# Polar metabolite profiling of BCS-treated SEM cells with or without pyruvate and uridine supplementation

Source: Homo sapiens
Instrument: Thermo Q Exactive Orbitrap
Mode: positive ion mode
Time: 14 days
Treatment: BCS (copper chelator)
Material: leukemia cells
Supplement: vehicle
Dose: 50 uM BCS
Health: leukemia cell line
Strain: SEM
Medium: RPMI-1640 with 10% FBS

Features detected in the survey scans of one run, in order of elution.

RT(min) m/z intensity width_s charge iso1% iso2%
10.02 134.081 6.2e4 9 - - -
10.02 152.128 5.5e4 469 - - -
10.02 309.078 5.5e4 9 - - -
10.02 171.101 4.2e4 12 - - -
10.05 86.096 2.1e5 10 - - -
10.05 378.066 2.0e5 16 - - -
10.05 530.053 1.7e5 15 - - -
10.05 310.111 1.4e5 16 - - -
10.05 416.051 1.3e5 12 - - -
10.05 649.090 1.2e5 10 - - -
10.05 367.014 9.9e4 9 - - -
10.05 347.070 9.7e4 18 - - -
10.05 180.065 8.1e4 7 - - -
10.05 73.065 6.3e4 51 - - -
10.05 388.996 5.7e4 7 - - -
10.05 142.122 5.3e4 16 - - -
10.05 155.129 4.7e4 21 - - -
10.07 459.068 4.9e5 18 - - -
10.07 448.046 2.2e5 12 - - -
10.07 196.060 1.9e5 18 - - -
10.07 218.078 1.6e5 10 - - -
10.07 272.979 8.3e4 12 - - -
10.07 431.381 7.5e4 62 - - -
10.07 388.142 6.4e4 18 - - -
10.07 215.102 5.6e4 24 - - -
10.07 289.102 4.5e4 10 - - -
10.09 136.061 5.9e5 18 - - -
10.09 184.139 3.7e5 10 - - -
10.09 128.143 3.6e5 138 - - -
10.09 158.154 3.5e5 162 - - -
10.09 129.102 2.1e5 140 - - -
10.09 253.104 1.4e5 86 - - -
10.09 302.085 1.2e5 6 - - -
10.09 331.000 1.1e5 599 - - -
10.09 342.041 8.5e4 15 - - -
10.09 160.133 7.6e4 149 - - -
10.09 212.164 5.9e4 85 - - -
10.09 708.504 5.6e4 24 - - -
10.09 164.055 5.5e4 10 - - -
10.09 436.339 5.4e4 29 - - -
10.09 153.091 5.2e4 10 - - -
10.09 237.195 4.7e4 47 - - -
10.09 89.071 4.2e4 110 - - -
10.12 132.065 2.7e5 19 - - -
10.12 212.139 2.6e5 30 - - -
10.12 280.102 1.3e5 18 - - -
10.12 932.092 1.2e5 7 - - -
10.12 234.108 1.1e5 18 - - -
10.12 499.061 8.8e4 12 - - -
10.12 160.060 7.1e4 29 - - -
10.12 216.984 6.2e4 7 - - -
10.12 647.453 6.0e4 30 - - -
10.12 158.117 5.5e4 21 - - -
10.12 139.075 5.2e4 195 - - -
10.12 326.252 4.9e4 13 - - -
10.14 120.065 5.8e5 15 - - -
10.14 205.081 4.3e5 10 - - -
10.14 276.118 1.6e5 24 - - -
10.14 324.091 1.5e5 13 - - -
10.14 642.028 1.5e5 12 1 28 -
10.14 303.081 1.3e5 15 - - -
10.14 431.070 1.3e5 12 - - -
10.14 275.134 1.2e5 9 - - -
10.14 232.081 1.2e5 16 - - -
10.14 460.071 1.0e5 21 - - -
10.14 167.068 9.0e4 10 - - -
10.14 446.092 8.7e4 9 - - -
10.14 178.070 8.2e4 24 - - -
10.14 308.062 7.5e4 9 - - -
10.14 239.128 7.4e4 466 - - -
10.14 132.076 7.0e4 16 - - -
10.14 151.111 6.4e4 23 - - -
10.14 128.034 6.2e4 30 - - -
10.14 146.044 6.0e4 16 - - -
10.14 460.202 5.8e4 85 - - -
10.14 133.085 5.5e4 13 - - -
10.14 300.200 5.4e4 73 - - -
10.14 294.081 5.4e4 13 - - -
10.14 185.091 5.3e4 9 - - -
10.14 155.045 4.9e4 15 - - -
10.14 308.089 4.7e4 7 - - -
10.17 320.107 4.0e5 10 1 11 -
10.17 855.055 3.0e5 10 1 34 -
10.17 611.095 1.4e5 12 - - -
10.17 506.011 1.3e5 14 - - -
10.17 337.029 1.3e5 10 - - -
10.17 877.036 1.0e5 10 - - -
10.17 609.114 9.1e4 9 - - -
10.17 415.078 7.9e4 10 - - -
10.17 72.044 7.7e4 15 - - -
10.17 436.064 6.7e4 12 - - -
10.17 181.083 6.5e4 10 - - -
10.17 112.050 5.6e4 17 - - -
10.17 74.023 5.2e4 12 - - -
10.17 193.158 5.0e4 190 - - -
10.17 257.041 5.0e4 9 - - -
10.17 273.118 4.8e4 7 - - -
10.17 209.153 4.8e4 197 - - -
10.17 384.092 4.6e4 7 - - -
10.17 253.066 4.5e4 12 - - -
